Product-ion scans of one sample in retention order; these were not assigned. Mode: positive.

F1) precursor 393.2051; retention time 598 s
Masse 109.096 Int. 5 / Masse 149.021 Int. 11 / Masse 158.964 Int. 6 / Masse 171.064 Int. 7 / Masse 189.160 Int. 5 / Masse 192.023 Int. 5 / Masse 226.951 Int. 5 / Masse 298.219 Int. 5 / Masse 362.185 Int. 7 / Masse 390.256 Int. 10 / Masse 391.200 Int. 8 / Masse 393.208 Int. 100

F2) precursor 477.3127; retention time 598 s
Masse 82.950 Int. 18 / Masse 213.066 Int. 24 / Masse 242.289 Int. 18 / Masse 296.922 Int. 19 / Masse 305.178 Int. 21 / Masse 419.321 Int. 17 / Masse 433.205 Int. 22 / Masse 445.309 Int. 19 / Masse 458.023 Int. 18 / Masse 459.268 Int. 22 / Masse 474.824 Int. 28 / Masse 475.090 Int. 31 / Masse 475.312 Int. 19 / Masse 477.318 Int. 100

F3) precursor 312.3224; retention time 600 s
Masse 102.091 Int. 6 / Masse 107.024 Int. 5 / Masse 111.110 Int. 5 / Masse 143.030 Int. 5 / Masse 149.015 Int. 4 / Masse 158.964 Int. 5 / Masse 166.080 Int. 4 / Masse 175.962 Int. 5 / Masse 202.907 Int. 5 / Masse 226.960 Int. 4 / Masse 243.089 Int. 4 / Masse 249.183 Int. 5 / Masse 310.314 Int. 4 / Masse 312.327 Int. 100

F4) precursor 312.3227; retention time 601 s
Masse 90.979 Int. 3 / Masse 102.091 Int. 3 / Masse 116.107 Int. 4 / Masse 130.122 Int. 4 / Masse 161.089 Int. 5 / Masse 179.898 Int. 3 / Masse 191.128 Int. 4 / Masse 220.163 Int. 4 / Masse 243.967 Int. 4 / Masse 246.083 Int. 4 / Masse 309.186 Int. 3 / Masse 310.177 Int. 4 / Masse 310.209 Int. 3 / Masse 312.326 Int. 100

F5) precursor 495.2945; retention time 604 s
Masse 158.966 Int. 3 / Masse 226.951 Int. 11 / Masse 249.183 Int. 3 / Masse 288.918 Int. 3 / Masse 312.330 Int. 3 / Masse 362.922 Int. 5 / Masse 453.373 Int. 6 / Masse 453.790 Int. 4 / Masse 463.282 Int. 4 / Masse 463.788 Int. 3 / Masse 492.547 Int. 3 / Masse 493.340 Int. 3 / Masse 493.392 Int. 3 / Masse 495.300 Int. 100

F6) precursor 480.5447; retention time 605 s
Masse 107.082 Int. 5 / Masse 158.959 Int. 5 / Masse 171.007 Int. 4 / Masse 188.105 Int. 4 / Masse 226.254 Int. 5 / Masse 228.263 Int. 5 / Masse 282.312 Int. 4 / Masse 331.206 Int. 5 / Masse 332.275 Int. 6 / Masse 335.873 Int. 5 / Masse 413.262 Int. 4 / Masse 414.269 Int. 5 / Masse 478.378 Int. 5 / Masse 480.551 Int. 100

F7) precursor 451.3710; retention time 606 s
Masse 145.103 Int. 9 / Masse 156.146 Int. 11 / Masse 194.050 Int. 9 / Masse 325.131 Int. 9 / Masse 381.180 Int. 7 / Masse 385.177 Int. 8 / Masse 385.240 Int. 10 / Masse 413.269 Int. 35 / Masse 413.342 Int. 8 / Masse 413.388 Int. 7 / Masse 414.268 Int. 14 / Masse 448.292 Int. 8 / Masse 449.321 Int. 8 / Masse 451.376 Int. 100

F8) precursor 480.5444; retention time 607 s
Masse 133.106 Int. 42 / Masse 226.945 Int. 40 / Masse 242.282 Int. 53 / Masse 245.001 Int. 40 / Masse 324.324 Int. 47 / Masse 349.176 Int. 45 / Masse 411.214 Int. 42 / Masse 413.263 Int. 43 / Masse 414.267 Int. 41 / Masse 417.807 Int. 59 / Masse 441.301 Int. 100 / Masse 478.170 Int. 52 / Masse 478.290 Int. 82 / Masse 478.348 Int. 49

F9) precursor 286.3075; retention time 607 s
Masse 103.079 Int. 8 / Masse 116.969 Int. 5 / Masse 145.131 Int. 7 / Masse 162.052 Int. 6 / Masse 220.935 Int. 7 / Masse 232.043 Int. 5 / Masse 269.169 Int. 9 / Masse 284.295 Int. 100 / Masse 286.308 Int. 42

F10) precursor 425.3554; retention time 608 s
Masse 109.098 Int. 9 / Masse 110.107 Int. 10 / Masse 172.170 Int. 11 / Masse 174.981 Int. 9 / Masse 179.173 Int. 9 / Masse 205.201 Int. 9 / Masse 216.921 Int. 10 / Masse 256.289 Int. 9 / Masse 257.304 Int. 9 / Masse 361.814 Int. 9 / Masse 387.352 Int. 11 / Masse 419.256 Int. 10 / Masse 423.747 Int. 10 / Masse 425.360 Int. 100

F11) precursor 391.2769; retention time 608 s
Masse 149.024 Int. 87 / Masse 150.028 Int. 50 / Masse 167.025 Int. 43 / Masse 252.888 Int. 42 / Masse 253.877 Int. 47 / Masse 255.052 Int. 46 / Masse 256.063 Int. 43 / Masse 256.959 Int. 41 / Masse 337.191 Int. 47 / Masse 388.253 Int. 46 / Masse 389.113 Int. 50 / Masse 389.176 Int. 73 / Masse 389.246 Int. 93 / Masse 391.282 Int. 100

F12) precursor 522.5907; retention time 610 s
Masse 140.112 Int. 2 / Masse 153.136 Int. 3 / Masse 251.204 Int. 2 / Masse 268.820 Int. 2 / Masse 270.318 Int. 7 / Masse 299.148 Int. 2 / Masse 365.221 Int. 3 / Masse 409.155 Int. 2 / Masse 447.804 Int. 3 / Masse 455.259 Int. 3 / Masse 456.849 Int. 3 / Masse 520.435 Int. 3 / Masse 520.578 Int. 5 / Masse 522.597 Int. 100

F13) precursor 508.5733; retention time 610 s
Masse 227.032 Int. 6 / Masse 256.260 Int. 11 / Masse 256.306 Int. 13 / Masse 258.281 Int. 5 / Masse 270.315 Int. 7 / Masse 285.299 Int. 9 / Masse 292.303 Int. 6 / Masse 298.158 Int. 7 / Masse 305.884 Int. 7 / Masse 340.358 Int. 9 / Masse 342.301 Int. 6 / Masse 365.937 Int. 7 / Masse 505.319 Int. 8 / Masse 508.578 Int. 100

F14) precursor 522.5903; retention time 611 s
Masse 127.151 Int. 3 / Masse 252.884 Int. 3 / Masse 268.301 Int. 2 / Masse 270.317 Int. 3 / Masse 271.154 Int. 2 / Masse 320.869 Int. 2 / Masse 334.317 Int. 2 / Masse 397.297 Int. 2 / Masse 431.913 Int. 2 / Masse 459.281 Int. 2 / Masse 468.811 Int. 2 / Masse 519.251 Int. 2 / Masse 520.589 Int. 2 / Masse 522.597 Int. 100

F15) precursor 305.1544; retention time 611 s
Masse 113.061 Int. 7 / Masse 303.106 Int. 7 / Masse 303.143 Int. 27 / Masse 305.157 Int. 100

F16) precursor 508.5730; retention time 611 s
Masse 154.994 Int. 5 / Masse 226.953 Int. 11 / Masse 227.095 Int. 6 / Masse 256.262 Int. 11 / Masse 270.311 Int. 9 / Masse 281.139 Int. 6 / Masse 284.297 Int. 15 / Masse 284.337 Int. 5 / Masse 302.988 Int. 5 / Masse 441.297 Int. 9 / Masse 474.291 Int. 6 / Masse 506.531 Int. 10 / Masse 506.585 Int. 6 / Masse 508.578 Int. 100

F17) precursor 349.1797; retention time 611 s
Masse 234.914 Int. 8 / Masse 254.940 Int. 9 / Masse 262.836 Int. 8 / Masse 264.210 Int. 7 / Masse 347.134 Int. 15 / Masse 349.183 Int. 100

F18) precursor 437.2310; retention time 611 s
Masse 151.150 Int. 7 / Masse 169.050 Int. 10 / Masse 184.888 Int. 11 / Masse 252.879 Int. 9 / Masse 300.961 Int. 7 / Masse 303.227 Int. 8 / Masse 367.282 Int. 7 / Masse 379.166 Int. 8 / Masse 395.292 Int. 7 / Masse 412.810 Int. 7 / Masse 417.274 Int. 8 / Masse 434.266 Int. 10 / Masse 435.253 Int. 8 / Masse 437.235 Int. 100

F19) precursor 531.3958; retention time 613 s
Masse 123.117 Int. 6 / Masse 142.059 Int. 5 / Masse 158.966 Int. 5 / Masse 166.088 Int. 6 / Masse 171.065 Int. 5 / Masse 226.953 Int. 11 / Masse 250.952 Int. 8 / Masse 293.136 Int. 7 / Masse 334.175 Int. 7 / Masse 397.880 Int. 5 / Masse 453.791 Int. 6 / Masse 506.750 Int. 6 / Masse 520.516 Int. 7 / Masse 531.400 Int. 100

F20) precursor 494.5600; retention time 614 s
Masse 97.098 Int. 3 / Masse 226.952 Int. 9 / Masse 233.187 Int. 3 / Masse 288.929 Int. 2 / Masse 353.122 Int. 3 / Masse 362.921 Int. 2 / Masse 433.065 Int. 3 / Masse 489.812 Int. 4 / Masse 490.274 Int. 3 / Masse 491.215 Int. 3 / Masse 491.296 Int. 3 / Masse 492.308 Int. 3 / Masse 492.546 Int. 6 / Masse 494.565 Int. 100

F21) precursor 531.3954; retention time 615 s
Masse 160.085 Int. 5 / Masse 171.065 Int. 6 / Masse 210.122 Int. 6 / Masse 226.951 Int. 12 / Masse 232.131 Int. 8 / Masse 293.141 Int. 5 / Masse 419.266 Int. 6 / Masse 420.317 Int. 6 / Masse 463.874 Int. 6 / Masse 501.759 Int. 6 / Masse 528.557 Int. 5 / Masse 529.403 Int. 9 / Masse 529.826 Int. 8 / Masse 531.401 Int. 100

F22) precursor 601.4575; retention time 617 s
Masse 226.947 Int. 10 / Masse 242.924 Int. 10 / Masse 265.966 Int. 16 / Masse 362.926 Int. 14 / Masse 418.311 Int. 10 / Masse 430.914 Int. 16 / Masse 473.303 Int. 9 / Masse 511.250 Int. 10 / Masse 522.229 Int. 9 / Masse 531.410 Int. 10 / Masse 551.327 Int. 12 / Masse 598.378 Int. 11 / Masse 599.569 Int. 9 / Masse 601.461 Int. 100

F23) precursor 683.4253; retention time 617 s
Masse 217.109 Int. 8 / Masse 292.232 Int. 15 / Masse 307.910 Int. 9 / Masse 342.882 Int. 8 / Masse 348.117 Int. 8 / Masse 396.215 Int. 9 / Masse 487.383 Int. 9 / Masse 547.259 Int. 9 / Masse 613.333 Int. 10 / Masse 667.543 Int. 9 / Masse 680.448 Int. 8 / Masse 681.398 Int. 13 / Masse 681.469 Int. 12 / Masse 683.432 Int. 100

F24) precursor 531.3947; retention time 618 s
Masse 158.962 Int. 2 / Masse 199.094 Int. 1 / Masse 226.953 Int. 6 / Masse 228.955 Int. 2 / Masse 293.147 Int. 2 / Masse 455.312 Int. 2 / Masse 528.318 Int. 1 / Masse 528.547 Int. 2 / Masse 529.255 Int. 2 / Masse 529.315 Int. 8 / Masse 529.387 Int. 4 / Masse 529.473 Int. 1 / Masse 529.812 Int. 3 / Masse 531.401 Int. 100

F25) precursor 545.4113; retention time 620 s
Masse 171.067 Int. 2 / Masse 226.952 Int. 2 / Masse 293.130 Int. 2 / Masse 308.895 Int. 2 / Masse 319.147 Int. 2 / Masse 320.160 Int. 3 / Masse 347.186 Int. 2 / Masse 363.185 Int. 2 / Masse 403.241 Int. 2 / Masse 419.278 Int. 3 / Masse 421.304 Int. 2 / Masse 512.321 Int. 2 / Masse 543.403 Int. 13 / Masse 545.416 Int. 100

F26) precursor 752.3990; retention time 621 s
Masse 128.953 Int. 12 / Masse 185.889 Int. 11 / Masse 226.952 Int. 28 / Masse 362.930 Int. 10 / Masse 380.912 Int. 11 / Masse 409.960 Int. 12 / Masse 518.924 Int. 10 / Masse 571.252 Int. 11 / Masse 683.441 Int. 11 / Masse 695.425 Int. 11 / Masse 709.378 Int. 100 / Masse 710.382 Int. 67 / Masse 711.377 Int. 37 / Masse 712.381 Int. 40

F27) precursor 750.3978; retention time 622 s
Masse 158.968 Int. 7 / Masse 162.938 Int. 7 / Masse 352.864 Int. 9 / Masse 362.923 Int. 7 / Masse 430.910 Int. 8 / Masse 683.445 Int. 7 / Masse 687.388 Int. 7 / Masse 693.351 Int. 15 / Masse 709.379 Int. 100 / Masse 710.387 Int. 63 / Masse 711.378 Int. 36 / Masse 712.386 Int. 14 / Masse 713.438 Int. 7 / Masse 747.843 Int. 10

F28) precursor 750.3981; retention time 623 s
Masse 165.097 Int. 8 / Masse 197.979 Int. 7 / Masse 226.953 Int. 15 / Masse 469.304 Int. 7 / Masse 683.433 Int. 16 / Masse 693.348 Int. 9 / Masse 694.355 Int. 15 / Masse 709.380 Int. 100 / Masse 710.385 Int. 60 / Masse 711.381 Int. 49 / Masse 712.382 Int. 19 / Masse 746.843 Int. 19 / Masse 747.862 Int. 8 / Masse 750.406 Int. 9

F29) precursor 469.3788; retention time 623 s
Masse 86.002 Int. 25 / Masse 129.988 Int. 27 / Masse 171.083 Int. 50 / Masse 172.116 Int. 81 / Masse 184.893 Int. 43 / Masse 226.956 Int. 42 / Masse 282.313 Int. 25 / Masse 427.279 Int. 100 / Masse 428.291 Int. 29 / Masse 437.729 Int. 35 / Masse 466.526 Int. 66 / Masse 466.830 Int. 38 / Masse 467.539 Int. 56 / Masse 467.801 Int. 28

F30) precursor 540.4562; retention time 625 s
Masse 177.112 Int. 19 / Masse 226.960 Int. 39 / Masse 232.141 Int. 20 / Masse 270.979 Int. 47 / Masse 271.157 Int. 24 / Masse 306.894 Int. 47 / Masse 333.182 Int. 20 / Masse 397.296 Int. 100 / Masse 398.302 Int. 32 / Masse 506.729 Int. 25 / Masse 523.432 Int. 20 / Masse 537.612 Int. 64 / Masse 538.344 Int. 20 / Masse 540.458 Int. 36

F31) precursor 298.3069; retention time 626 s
Masse 109.109 Int. 5 / Masse 145.122 Int. 5 / Masse 184.887 Int. 11 / Masse 214.096 Int. 8 / Masse 228.952 Int. 5 / Masse 231.089 Int. 7 / Masse 232.985 Int. 7 / Masse 257.243 Int. 5 / Masse 283.189 Int. 6 / Masse 298.311 Int. 100

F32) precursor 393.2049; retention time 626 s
Masse 129.988 Int. 7 / Masse 132.984 Int. 7 / Masse 140.971 Int. 6 / Masse 149.022 Int. 7 / Masse 151.026 Int. 7 / Masse 167.031 Int. 6 / Masse 208.087 Int. 6 / Masse 239.142 Int. 6 / Masse 255.990 Int. 6 / Masse 303.869 Int. 6 / Masse 306.900 Int. 6 / Masse 332.972 Int. 6 / Masse 391.267 Int. 7 / Masse 393.210 Int. 100

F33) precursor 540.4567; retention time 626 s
Masse 147.080 Int. 26 / Masse 165.087 Int. 17 / Masse 200.953 Int. 17 / Masse 226.951 Int. 26 / Masse 336.928 Int. 30 / Masse 397.293 Int. 100 / Masse 398.301 Int. 50 / Masse 419.269 Int. 21 / Masse 458.958 Int. 19 / Masse 523.436 Int. 26 / Masse 536.607 Int. 22 / Masse 537.612 Int. 75 / Masse 538.574 Int. 19 / Masse 538.610 Int. 26

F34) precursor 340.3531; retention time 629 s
Masse 103.038 Int. 5 / Masse 188.058 Int. 4 / Masse 190.993 Int. 5 / Masse 240.227 Int. 4 / Masse 243.116 Int. 6 / Masse 270.310 Int. 5 / Masse 276.126 Int. 5 / Masse 338.116 Int. 4 / Masse 338.167 Int. 7 / Masse 338.348 Int. 5 / Masse 340.358 Int. 100

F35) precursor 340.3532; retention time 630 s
Masse 155.145 Int. 5 / Masse 202.986 Int. 6 / Masse 270.278 Int. 5 / Masse 271.126 Int. 5 / Masse 320.347 Int. 4 / Masse 321.238 Int. 4 / Masse 325.117 Int. 4 / Masse 327.195 Int. 4 / Masse 337.889 Int. 5 / Masse 338.219 Int. 4 / Masse 340.357 Int. 100

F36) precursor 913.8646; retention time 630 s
Masse 158.967 Int. 9 / Masse 226.951 Int. 20 / Masse 282.978 Int. 7 / Masse 306.895 Int. 7 / Masse 391.370 Int. 6 / Masse 494.090 Int. 7 / Masse 494.566 Int. 100 / Masse 495.573 Int. 49 / Masse 496.579 Int. 8 / Masse 497.588 Int. 7 / Masse 522.592 Int. 8 / Masse 572.628 Int. 7 / Masse 623.264 Int. 6 / Masse 841.519 Int. 6

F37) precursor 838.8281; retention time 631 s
Masse 226.953 Int. 100 / Masse 294.945 Int. 12 / Masse 347.265 Int. 12 / Masse 362.925 Int. 32 / Masse 430.918 Int. 21 / Masse 431.916 Int. 15 / Masse 495.569 Int. 12 / Masse 498.900 Int. 19 / Masse 566.892 Int. 49 / Masse 567.892 Int. 25 / Masse 634.879 Int. 17 / Masse 702.868 Int. 22 / Masse 770.856 Int. 26 / Masse 771.487 Int. 18

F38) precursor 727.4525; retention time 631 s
Masse 183.103 Int. 10 / Masse 207.174 Int. 11 / Masse 265.959 Int. 11 / Masse 320.859 Int. 15 / Masse 331.211 Int. 11 / Masse 332.182 Int. 10 / Masse 538.318 Int. 11 / Masse 586.371 Int. 11 / Masse 658.374 Int. 14 / Masse 659.375 Int. 11 / Masse 685.444 Int. 12 / Masse 723.498 Int. 12 / Masse 724.578 Int. 10 / Masse 727.461 Int. 100

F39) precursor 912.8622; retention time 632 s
Masse 158.962 Int. 11 / Masse 226.950 Int. 11 / Masse 315.218 Int. 4 / Masse 494.568 Int. 100 / Masse 495.572 Int. 37 / Masse 496.575 Int. 7 / Masse 497.562 Int. 4 / Masse 523.595 Int. 4 / Masse 730.134 Int. 5 / Masse 776.194 Int. 4 / Masse 909.654 Int. 4

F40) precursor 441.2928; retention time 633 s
Masse 125.100 Int. 2 / Masse 135.021 Int. 1 / Masse 188.100 Int. 1 / Masse 275.123 Int. 1 / Masse 291.162 Int. 1 / Masse 315.155 Int. 3 / Masse 364.287 Int. 1 / Masse 401.243 Int. 1 / Masse 438.242 Int. 3 / Masse 438.501 Int. 5 / Masse 439.244 Int. 3 / Masse 439.379 Int. 3 / Masse 439.509 Int. 3 / Masse 441.299 Int. 100

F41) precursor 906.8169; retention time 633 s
Masse 226.953 Int. 41 / Masse 431.918 Int. 9 / Masse 492.263 Int. 8 / Masse 494.568 Int. 100 / Masse 498.921 Int. 12 / Masse 499.044 Int. 9 / Masse 606.282 Int. 19 / Masse 634.881 Int. 14 / Masse 702.882 Int. 9 / Masse 770.861 Int. 9 / Masse 838.840 Int. 9 / Masse 903.566 Int. 12 / Masse 904.532 Int. 12 / Masse 904.573 Int. 14

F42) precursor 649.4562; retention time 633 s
Masse 158.958 Int. 37 / Masse 173.112 Int. 48 / Masse 174.937 Int. 36 / Masse 226.951 Int. 100 / Masse 307.171 Int. 44 / Masse 376.849 Int. 39 / Masse 447.909 Int. 50 / Masse 515.922 Int. 43 / Masse 516.751 Int. 39 / Masse 579.335 Int. 43 / Masse 645.541 Int. 37 / Masse 647.398 Int. 37 / Masse 647.463 Int. 42 / Masse 647.495 Int. 50

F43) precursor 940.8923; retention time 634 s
Masse 200.953 Int. 6 / Masse 226.952 Int. 17 / Masse 242.924 Int. 5 / Masse 363.953 Int. 5 / Masse 441.303 Int. 9 / Masse 472.928 Int. 7 / Masse 494.551 Int. 6 / Masse 517.353 Int. 5 / Masse 520.577 Int. 8 / Masse 522.597 Int. 100 / Masse 523.602 Int. 38 / Masse 524.607 Int. 8 / Masse 702.942 Int. 6 / Masse 824.999 Int. 6

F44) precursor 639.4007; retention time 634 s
Masse 215.084 Int. 9 / Masse 223.088 Int. 9 / Masse 226.950 Int. 11 / Masse 230.929 Int. 9 / Masse 265.961 Int. 10 / Masse 317.213 Int. 8 / Masse 362.348 Int. 9 / Masse 406.891 Int. 9 / Masse 447.311 Int. 9 / Masse 481.317 Int. 10 / Masse 569.309 Int. 11 / Masse 570.306 Int. 11 / Masse 603.420 Int. 9 / Masse 639.405 Int. 100

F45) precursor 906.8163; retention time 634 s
Masse 158.963 Int. 13 / Masse 226.951 Int. 57 / Masse 362.926 Int. 25 / Masse 430.913 Int. 9 / Masse 494.565 Int. 100 / Masse 495.574 Int. 11 / Masse 498.905 Int. 12 / Masse 564.919 Int. 9 / Masse 587.945 Int. 9 / Masse 702.864 Int. 12 / Masse 770.848 Int. 12 / Masse 838.828 Int. 11 / Masse 903.555 Int. 24 / Masse 904.559 Int. 33

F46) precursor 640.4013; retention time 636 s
Masse 226.951 Int. 100 / Masse 277.969 Int. 55 / Masse 283.268 Int. 91 / Masse 371.164 Int. 56 / Masse 404.263 Int. 55 / Masse 430.923 Int. 59 / Masse 438.424 Int. 61 / Masse 442.292 Int. 91 / Masse 459.197 Int. 56 / Masse 470.806 Int. 59 / Masse 494.564 Int. 66 / Masse 570.331 Int. 63 / Masse 631.415 Int. 72 / Masse 638.605 Int. 77

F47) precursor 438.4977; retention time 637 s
Masse 152.079 Int. 5 / Masse 186.197 Int. 5 / Masse 186.879 Int. 5 / Masse 215.254 Int. 5 / Masse 237.996 Int. 6 / Masse 295.155 Int. 5 / Masse 315.160 Int. 8 / Masse 321.863 Int. 5 / Masse 337.176 Int. 6 / Masse 354.781 Int. 6 / Masse 371.165 Int. 5 / Masse 372.162 Int. 6 / Masse 436.246 Int. 5 / Masse 438.503 Int. 100

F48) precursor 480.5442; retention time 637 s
Masse 117.087 Int. 6 / Masse 149.061 Int. 7 / Masse 171.010 Int. 8 / Masse 226.249 Int. 6 / Masse 227.125 Int. 6 / Masse 258.286 Int. 7 / Masse 288.915 Int. 6 / Masse 337.158 Int. 7 / Masse 411.239 Int. 6 / Masse 440.051 Int. 6 / Masse 441.295 Int. 100 / Masse 442.301 Int. 45 / Masse 443.314 Int. 16 / Masse 480.548 Int. 76

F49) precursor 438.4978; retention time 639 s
Masse 146.918 Int. 3 / Masse 185.884 Int. 4 / Masse 186.884 Int. 4 / Masse 214.999 Int. 4 / Masse 215.256 Int. 4 / Masse 300.973 Int. 5 / Masse 301.127 Int. 4 / Masse 339.148 Int. 3 / Masse 369.283 Int. 5 / Masse 372.161 Int. 4 / Masse 402.267 Int. 5 / Masse 418.347 Int. 4 / Masse 433.134 Int. 4 / Masse 438.503 Int. 100

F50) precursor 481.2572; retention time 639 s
Masse 117.093 Int. 7 / Masse 133.987 Int. 7 / Masse 159.009 Int. 7 / Masse 254.283 Int. 7 / Masse 279.972 Int. 7 / Masse 283.329 Int. 6 / Masse 311.201 Int. 7 / Masse 315.154 Int. 6 / Masse 357.082 Int. 8 / Masse 441.295 Int. 100 / Masse 442.300 Int. 49 / Masse 443.300 Int. 11 / Masse 478.727 Int. 7 / Masse 481.262 Int. 91

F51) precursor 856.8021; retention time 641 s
Masse 438.503 Int. 34 / Masse 439.506 Int. 8 / Masse 441.297 Int. 100 / Masse 442.300 Int. 36

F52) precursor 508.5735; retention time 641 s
Masse 184.886 Int. 8 / Masse 211.095 Int. 7 / Masse 256.262 Int. 13 / Masse 284.297 Int. 13 / Masse 306.895 Int. 10 / Masse 306.926 Int. 7 / Masse 315.913 Int. 8 / Masse 370.075 Int. 7 / Masse 441.199 Int. 11 / Masse 441.297 Int. 48 / Masse 443.304 Int. 7 / Masse 460.279 Int. 7 / Masse 506.566 Int. 9 / Masse 508.580 Int. 100

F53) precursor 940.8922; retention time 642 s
Masse 158.963 Int. 5 / Masse 226.952 Int. 16 / Masse 362.927 Int. 5 / Masse 494.568 Int. 11 / Masse 522.596 Int. 100 / Masse 523.598 Int. 45 / Masse 524.604 Int. 10 / Masse 661.396 Int. 4 / Masse 923.022 Int. 4

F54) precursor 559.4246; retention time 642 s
Masse 158.956 Int. 7 / Masse 243.939 Int. 7 / Masse 293.134 Int. 8 / Masse 432.282 Int. 7 / Masse 433.122 Int. 8 / Masse 441.287 Int. 8 / Masse 469.311 Int. 7 / Masse 488.900 Int. 8 / Masse 516.505 Int. 9 / Masse 541.441 Int. 7 / Masse 556.465 Int. 9 / Masse 557.313 Int. 7 / Masse 557.415 Int. 10 / Masse 559.431 Int. 100

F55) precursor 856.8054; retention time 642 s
Masse 226.949 Int. 6 / Masse 315.165 Int. 7 / Masse 362.924 Int. 4 / Masse 438.501 Int. 41 / Masse 439.505 Int. 11 / Masse 441.295 Int. 100 / Masse 442.298 Int. 28 / Masse 854.569 Int. 5

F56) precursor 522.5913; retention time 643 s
Masse 184.892 Int. 1 / Masse 270.313 Int. 2 / Masse 271.321 Int. 1 / Masse 350.346 Int. 1 / Masse 378.366 Int. 1 / Masse 397.296 Int. 1 / Masse 398.296 Int. 1 / Masse 441.299 Int. 1 / Masse 442.302 Int. 1 / Masse 456.853 Int. 1 / Masse 479.300 Int. 1 / Masse 503.305 Int. 1 / Masse 520.584 Int. 1 / Masse 522.598 Int. 100

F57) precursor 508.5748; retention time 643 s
Masse 155.069 Int. 7 / Masse 171.061 Int. 11 / Masse 226.951 Int. 9 / Masse 236.267 Int. 6 / Masse 270.322 Int. 7 / Masse 284.292 Int. 10 / Masse 371.158 Int. 9 / Masse 421.108 Int. 7 / Masse 437.235 Int. 9 / Masse 441.298 Int. 44 / Masse 441.538 Int. 6 / Masse 442.305 Int. 24 / Masse 498.274 Int. 6 / Masse 508.580 Int. 100

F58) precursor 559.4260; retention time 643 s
Masse 109.103 Int. 6 / Masse 124.104 Int. 5 / Masse 149.131 Int. 6 / Masse 199.103 Int. 5 / Masse 226.957 Int. 7 / Masse 293.136 Int. 7 / Masse 316.207 Int. 6 / Masse 359.169 Int. 6 / Masse 372.230 Int. 6 / Masse 400.310 Int. 7 / Masse 458.275 Int. 6 / Masse 529.958 Int. 7 / Masse 557.434 Int. 13 / Masse 559.432 Int. 100

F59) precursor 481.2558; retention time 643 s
Masse 155.108 Int. 6 / Masse 185.109 Int. 6 / Masse 232.131 Int. 7 / Masse 242.295 Int. 8 / Masse 294.079 Int. 8 / Masse 307.107 Int. 6 / Masse 413.093 Int. 6 / Masse 435.242 Int. 6 / Masse 441.297 Int. 100 / Masse 442.303 Int. 23 / Masse 452.144 Int. 7 / Masse 477.035 Int. 6 / Masse 479.316 Int. 6 / Masse 481.260 Int. 65

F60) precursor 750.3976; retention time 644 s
Masse 693.352 Int. 5 / Masse 709.380 Int. 100 / Masse 710.384 Int. 48 / Masse 711.381 Int. 55 / Masse 712.383 Int. 22 / Masse 713.380 Int. 4 / Masse 750.405 Int. 5

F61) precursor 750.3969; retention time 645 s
Masse 709.381 Int. 100 / Masse 710.385 Int. 39 / Masse 711.380 Int. 45 / Masse 712.385 Int. 24 / Masse 713.379 Int. 5 / Masse 747.850 Int. 4

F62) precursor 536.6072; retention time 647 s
Masse 149.139 Int. 8 / Masse 226.957 Int. 11 / Masse 265.965 Int. 18 / Masse 280.293 Int. 7 / Masse 284.288 Int. 7 / Masse 349.210 Int. 7 / Masse 365.165 Int. 7 / Masse 366.924 Int. 7 / Masse 492.544 Int. 17 / Masse 518.562 Int. 7 / Masse 520.584 Int. 11 / Masse 533.370 Int. 12 / Masse 534.569 Int. 9 / Masse 536.612 Int. 100

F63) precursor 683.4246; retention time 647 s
Masse 150.061 Int. 10 / Masse 215.093 Int. 10 / Masse 228.961 Int. 10 / Masse 275.935 Int. 9 / Masse 325.163 Int. 16 / Masse 338.391 Int. 10 / Masse 352.214 Int. 10 / Masse 355.077 Int. 9 / Masse 488.677 Int. 9 / Masse 489.332 Int. 10 / Masse 512.691 Int. 10 / Masse 534.619 Int. 11 / Masse 610.039 Int. 11 / Masse 683.434 Int. 100

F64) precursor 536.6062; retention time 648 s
Masse 121.063 Int. 7 / Masse 226.955 Int. 19 / Masse 264.934 Int. 9 / Masse 265.964 Int. 16 / Masse 268.311 Int. 5 / Masse 271.153 Int. 13 / Masse 284.339 Int. 6 / Masse 359.889 Int. 5 / Masse 397.294 Int. 9 / Masse 401.931 Int. 8 / Masse 519.300 Int. 5 / Masse 534.327 Int. 8 / Masse 534.590 Int. 13 / Masse 536.611 Int. 100

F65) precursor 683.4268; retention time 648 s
Masse 226.952 Int. 22 / Masse 248.054 Int. 8 / Masse 273.026 Int. 8 / Masse 287.154 Int. 11 / Masse 346.785 Int. 8 / Masse 441.299 Int. 8 / Masse 518.271 Int. 9 / Masse 592.989 Int. 8 / Masse 613.342 Int. 13 / Masse 619.390 Int. 9 / Masse 642.862 Int. 8 / Masse 680.463 Int. 9 / Masse 681.378 Int. 8 / Masse 683.434 Int. 100

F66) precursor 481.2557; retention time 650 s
Masse 149.025 Int. 6 / Masse 214.090 Int. 6 / Masse 226.253 Int. 5 / Masse 240.270 Int. 5 / Masse 242.289 Int. 5 / Masse 315.157 Int. 9 / Masse 355.329 Int. 5 / Masse 412.188 Int. 6 / Masse 441.297 Int. 100 / Masse 442.301 Int. 17 / Masse 443.293 Int. 8 / Masse 477.322 Int. 6 / Masse 479.285 Int. 5 / Masse 481.260 Int. 91

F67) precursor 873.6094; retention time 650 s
Masse 226.952 Int. 60 / Masse 228.967 Int. 11 / Masse 265.962 Int. 20 / Masse 294.945 Int. 18 / Masse 438.502 Int. 25 / Masse 439.501 Int. 32 / Masse 441.300 Int. 76 / Masse 442.297 Int. 17 / Masse 455.251 Int. 11 / Masse 455.312 Int. 100 / Masse 456.313 Int. 35 / Masse 566.894 Int. 22 / Masse 736.852 Int. 12 / Masse 831.276 Int. 12

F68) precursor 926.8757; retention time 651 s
Masse 226.954 Int. 29 / Masse 227.951 Int. 9 / Masse 265.992 Int. 8 / Masse 401.934 Int. 11 / Masse 437.200 Int. 7 / Masse 441.301 Int. 9 / Masse 447.914 Int. 7 / Masse 494.565 Int. 100 / Masse 495.570 Int. 61 / Masse 496.575 Int. 20 / Masse 508.591 Int. 10 / Masse 522.600 Int. 10 / Masse 566.909 Int. 7 / Masse 805.032 Int. 8

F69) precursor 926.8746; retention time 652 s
Masse 158.967 Int. 6 / Masse 226.954 Int. 28 / Masse 441.293 Int. 8 / Masse 489.944 Int. 6 / Masse 494.568 Int. 100 / Masse 495.569 Int. 27 / Masse 496.575 Int. 8 / Masse 497.568 Int. 8 / Masse 508.575 Int. 12 / Masse 509.618 Int. 7 / Masse 522.595 Int. 8 / Masse 537.937 Int. 7 / Masse 922.007 Int. 9 / Masse 924.041 Int. 8

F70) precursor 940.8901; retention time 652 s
Masse 159.969 Int. 7 / Masse 226.951 Int. 28 / Masse 255.293 Int. 7 / Masse 259.909 Int. 8 / Masse 268.975 Int. 8 / Masse 294.940 Int. 9 / Masse 430.917 Int. 16 / Masse 508.574 Int. 8 / Masse 522.421 Int. 8 / Masse 522.598 Int. 100 / Masse 523.602 Int. 32 / Masse 524.605 Int. 12 / Masse 672.783 Int. 8 / Masse 735.459 Int. 9

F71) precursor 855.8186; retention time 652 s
Masse 226.953 Int. 45 / Masse 243.942 Int. 16 / Masse 253.874 Int. 11 / Masse 320.860 Int. 14 / Masse 427.281 Int. 12 / Masse 430.908 Int. 15 / Masse 438.502 Int. 77 / Masse 440.508 Int. 16 / Masse 441.298 Int. 100 / Masse 442.302 Int. 24 / Masse 495.856 Int. 11 / Masse 742.790 Int. 11 / Masse 827.691 Int. 11 / Masse 853.574 Int. 12

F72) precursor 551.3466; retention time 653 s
Masse 130.156 Int. 73 / Masse 171.062 Int. 52 / Masse 184.108 Int. 51 / Masse 185.155 Int. 68 / Masse 226.944 Int. 56 / Masse 257.074 Int. 53 / Masse 271.152 Int. 52 / Masse 281.937 Int. 52 / Masse 287.143 Int. 57 / Masse 298.357 Int. 59 / Masse 397.300 Int. 91 / Masse 481.259 Int. 100 / Masse 492.551 Int. 65 / Masse 548.421 Int. 65

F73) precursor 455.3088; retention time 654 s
Masse 141.129 Int. 2 / Masse 175.010 Int. 2 / Masse 184.885 Int. 2 / Masse 252.878 Int. 2 / Masse 286.312 Int. 2 / Masse 315.160 Int. 3 / Masse 351.265 Int. 2 / Masse 413.261 Int. 3 / Masse 419.109 Int. 2 / Masse 447.917 Int. 2 / Masse 453.208 Int. 2 / Masse 453.287 Int. 2 / Masse 453.362 Int. 2 / Masse 455.312 Int. 100

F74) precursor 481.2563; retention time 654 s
Masse 158.959 Int. 6 / Masse 163.971 Int. 7 / Masse 209.047 Int. 6 / Masse 254.283 Int. 9 / Masse 289.094 Int. 7 / Masse 310.300 Int. 7 / Masse 311.194 Int. 6 / Masse 345.245 Int. 6 / Masse 357.074 Int. 6 / Masse 435.241 Int. 8 / Masse 441.297 Int. 100 / Masse 442.298 Int. 17 / Masse 448.760 Int. 8 / Masse 481.262 Int. 96

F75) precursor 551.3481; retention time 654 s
Masse 122.096 Int. 17 / Masse 123.104 Int. 9 / Masse 230.926 Int. 9 / Masse 270.300 Int. 9 / Masse 277.149 Int. 9 / Masse 331.195 Int. 11 / Masse 411.316 Int. 12 / Masse 418.396 Int. 10 / Masse 422.891 Int. 9 / Masse 465.248 Int. 14 / Masse 467.932 Int. 9 / Masse 481.261 Int. 11 / Masse 549.332 Int. 15 / Masse 551.353 Int. 100

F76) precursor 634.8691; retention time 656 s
Masse 90.982 Int. 25 / Masse 158.961 Int. 60 / Masse 226.950 Int. 100 / Masse 294.945 Int. 39 / Masse 311.165 Int. 24 / Masse 362.927 Int. 49 / Masse 429.880 Int. 20 / Masse 430.915 Int. 66 / Masse 555.342 Int. 21 / Masse 561.012 Int. 21 / Masse 566.883 Int. 20 / Masse 569.308 Int. 26 / Masse 570.370 Int. 24 / Masse 598.870 Int. 22

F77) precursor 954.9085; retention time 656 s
Masse 158.963 Int. 6 / Masse 226.951 Int. 20 / Masse 265.960 Int. 6 / Masse 362.928 Int. 7 / Masse 430.916 Int. 7 / Masse 455.314 Int. 18 / Masse 521.417 Int. 30 / Masse 522.416 Int. 19 / Masse 522.594 Int. 100 / Masse 523.599 Int. 35 / Masse 524.600 Int. 10 / Masse 537.605 Int. 6 / Masse 543.399 Int. 7 / Masse 544.390 Int. 6

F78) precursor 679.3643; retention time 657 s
Masse 198.946 Int. 17 / Masse 207.141 Int. 18 / Masse 315.192 Int. 22 / Masse 316.192 Int. 33 / Masse 362.927 Int. 18 / Masse 440.484 Int. 17 / Masse 526.814 Int. 17 / Masse 543.400 Int. 100 / Masse 544.394 Int. 88 / Masse 611.384 Int. 49 / Masse 612.383 Int. 20 / Masse 677.447 Int. 21 / Masse 677.497 Int. 24 / Masse 679.374 Int. 87

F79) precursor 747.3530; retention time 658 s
Masse 543.400 Int. 15 / Masse 544.411 Int. 6 / Masse 611.385 Int. 7 / Masse 679.372 Int. 8 / Masse 693.342 Int. 5 / Masse 709.378 Int. 100 / Masse 710.382 Int. 24 / Masse 711.380 Int. 24

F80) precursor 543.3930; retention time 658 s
Masse 125.108 Int. 6 / Masse 252.878 Int. 6 / Masse 273.183 Int. 16 / Masse 315.193 Int. 25 / Masse 352.857 Int. 6 / Masse 441.300 Int. 8 / Masse 499.973 Int. 7 / Masse 525.396 Int. 8 / Masse 540.313 Int. 6 / Masse 541.250 Int. 7 / Masse 541.409 Int. 8 / Masse 541.444 Int. 6 / Masse 541.868 Int. 7 / Masse 543.400 Int. 100

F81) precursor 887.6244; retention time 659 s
Masse 226.951 Int. 23 / Masse 329.170 Int. 10 / Masse 455.052 Int. 9 / Masse 455.313 Int. 100 / Masse 456.316 Int. 48 / Masse 456.828 Int. 10 / Masse 457.331 Int. 12 / Masse 494.559 Int. 20 / Masse 495.562 Int. 12 / Masse 498.901 Int. 10 / Masse 522.596 Int. 18 / Masse 680.365 Int. 10 / Masse 815.501 Int. 9 / Masse 885.628 Int. 10

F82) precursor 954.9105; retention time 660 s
Masse 226.948 Int. 5 / Masse 270.977 Int. 6 / Masse 362.919 Int. 5 / Masse 404.910 Int. 4 / Masse 494.560 Int. 5 / Masse 522.596 Int. 100 / Masse 523.599 Int. 39 / Masse 524.600 Int. 15

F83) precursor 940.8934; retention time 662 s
Masse 158.964 Int. 14 / Masse 226.948 Int. 24 / Masse 265.959 Int. 8 / Masse 362.932 Int. 5 / Masse 430.914 Int. 17 / Masse 455.306 Int. 5 / Masse 494.564 Int. 15 / Masse 498.894 Int. 7 / Masse 522.593 Int. 100 / Masse 523.600 Int. 40 / Masse 574.882 Int. 6 / Masse 634.872 Int. 9 / Masse 702.861 Int. 5 / Masse 804.861 Int. 6

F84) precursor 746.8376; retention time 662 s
Masse 226.951 Int. 8 / Masse 272.191 Int. 4 / Masse 362.921 Int. 4 / Masse 540.887 Int. 4 / Masse 637.318 Int. 4 / Masse 653.334 Int. 5 / Masse 693.349 Int. 7 / Masse 694.346 Int. 6 / Masse 695.325 Int. 5 / Masse 709.378 Int. 100 / Masse 710.385 Int. 28 / Masse 711.381 Int. 25 / Masse 712.385 Int. 4 / Masse 746.843 Int. 10

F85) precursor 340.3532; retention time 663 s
Masse 116.107 Int. 75 / Masse 180.048 Int. 90 / Masse 200.197 Int. 77 / Masse 242.249 Int. 71 / Masse 269.974 Int. 67 / Masse 270.985 Int. 94 / Masse 274.001 Int. 83 / Masse 275.125 Int. 77 / Masse 277.216 Int. 71 / Masse 292.862 Int. 100 / Masse 321.317 Int. 71 / Masse 326.185 Int. 88 / Masse 338.354 Int. 87

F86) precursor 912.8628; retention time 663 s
Masse 226.948 Int. 7 / Masse 306.902 Int. 4 / Masse 480.510 Int. 5 / Masse 494.568 Int. 100 / Masse 495.568 Int. 35 / Masse 496.578 Int. 11 / Masse 522.602 Int. 5 / Masse 523.606 Int. 4 / Masse 569.406 Int. 6 / Masse 909.656 Int. 4 / Masse 910.672 Int. 4 / Masse 910.734 Int. 4

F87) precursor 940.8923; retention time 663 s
Masse 226.953 Int. 51 / Masse 325.400 Int. 9 / Masse 362.926 Int. 14 / Masse 383.219 Int. 8 / Masse 430.915 Int. 19 / Masse 455.315 Int. 11 / Masse 494.569 Int. 17 / Masse 498.910 Int. 12 / Masse 522.600 Int. 100 / Masse 523.601 Int. 49 / Masse 524.600 Int. 9 / Masse 605.893 Int. 11 / Masse 634.880 Int. 14 / Masse 651.851 Int. 8

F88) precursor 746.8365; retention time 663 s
Masse 132.982 Int. 6 / Masse 133.088 Int. 5 / Masse 158.964 Int. 8 / Masse 226.955 Int. 13 / Masse 325.120 Int. 5 / Masse 379.926 Int. 6 / Masse 472.933 Int. 6 / Masse 693.353 Int. 6 / Masse 709.381 Int. 100 / Masse 709.552 Int. 6 / Masse 710.387 Int. 55 / Masse 710.448 Int. 6 / Masse 711.383 Int. 18 / Masse 746.843 Int. 26

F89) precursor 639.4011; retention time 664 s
Masse 140.084 Int. 9 / Masse 226.949 Int. 10 / Masse 232.984 Int. 10 / Masse 265.978 Int. 11 / Masse 271.165 Int. 9 / Masse 283.262 Int. 13 / Masse 311.290 Int. 10 / Masse 315.183 Int. 15 / Masse 364.940 Int. 12 / Masse 569.302 Int. 18 / Masse 569.417 Int. 13 / Masse 636.526 Int. 13 / Masse 637.393 Int. 15 / Masse 639.409 Int. 100

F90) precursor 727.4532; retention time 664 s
Masse 135.003 Int. 9 / Masse 158.963 Int. 12 / Masse 216.933 Int. 8 / Masse 226.953 Int. 12 / Masse 288.049 Int. 7 / Masse 320.854 Int. 10 / Masse 498.896 Int. 15 / Masse 592.811 Int. 7 / Masse 629.301 Int. 7 / Masse 685.433 Int. 8 / Masse 686.446 Int. 9 / Masse 725.449 Int. 10 / Masse 725.506 Int. 12 / Masse 727.463 Int. 100

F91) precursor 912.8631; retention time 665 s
Masse 129.986 Int. 6 / Masse 226.947 Int. 9 / Masse 265.960 Int. 4 / Masse 270.989 Int. 4 / Masse 362.923 Int. 5 / Masse 483.528 Int. 5 / Masse 494.565 Int. 100 / Masse 495.569 Int. 39 / Masse 496.570 Int. 13 / Masse 523.595 Int. 4

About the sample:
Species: Cyanobacteria
Instrument: maXis
Preparation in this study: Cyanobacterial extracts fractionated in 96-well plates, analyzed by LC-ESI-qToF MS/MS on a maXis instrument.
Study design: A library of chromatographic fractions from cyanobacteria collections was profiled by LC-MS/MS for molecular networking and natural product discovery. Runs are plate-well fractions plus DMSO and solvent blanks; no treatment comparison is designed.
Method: LC-ESI-qToF MS/MS, maXis
Data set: Cyanobacteria
